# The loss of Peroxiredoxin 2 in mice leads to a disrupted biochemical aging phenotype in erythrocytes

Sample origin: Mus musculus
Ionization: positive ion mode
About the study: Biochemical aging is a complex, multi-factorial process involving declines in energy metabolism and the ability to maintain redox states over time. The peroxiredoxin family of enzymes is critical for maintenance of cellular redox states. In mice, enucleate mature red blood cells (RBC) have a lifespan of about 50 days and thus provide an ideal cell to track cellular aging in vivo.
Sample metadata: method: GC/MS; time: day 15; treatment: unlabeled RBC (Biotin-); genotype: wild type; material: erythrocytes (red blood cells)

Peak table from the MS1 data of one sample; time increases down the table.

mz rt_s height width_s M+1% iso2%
113.2 232 6.2e4 1 - -
106.1 232 6.0e4 1 - -
78.1 233 2.1e5 2 - -
85.0 233 1.8e5 2 - -
70.1 233 1.7e5 2 - -
71.1 233 1.2e5 3 - -
68.3 233 8.1e4 2 - -
280.6 233 6.3e4 1 - -
130.7 233 5.7e4 3 - -
182.9 233 1.1e5 2 - -
55.1 233 9.7e4 2 - -
54.1 233 8.3e4 1 - -
114.1 233 1.4e5 2 - -
99.3 233 1.0e5 1 - -
119.8 234 1.1e5 2 - -
265.0 234 7.4e4 2 - -
282.1 234 1.3e5 2 - -
206.4 234 9.0e4 3 - -
79.1 234 8.4e4 2 - -
119.1 234 1.0e5 2 - -
93.1 234 8.9e4 2 - -
103.2 234 5.9e4 2 - -
120.1 234 2.7e5 2 - -
146.5 235 2.6e5 2 - -
190.3 235 7.4e4 7 - -
66.2 235 6.7e4 3 - -
70.2 236 6.2e4 2 - -
116.0 236 7.8e4 2 - -
142.9 237 6.1e4 2 - -
187.4 237 6.1e4 2 - -
157.0 237 2.5e5 1 13 18
51.1 237 7.7e4 1 - -
67.2 237 6.2e4 2 - -
83.5 238 6.0e4 2 - -
189.0 238 1.1e5 5 - -
71.4 238 9.2e4 2 - -
221.2 238 5.8e4 1 - -
68.1 239 6.1e4 1 - -
119.6 240 8.2e4 1 - -
133.1 240 8.6e4 2 - -
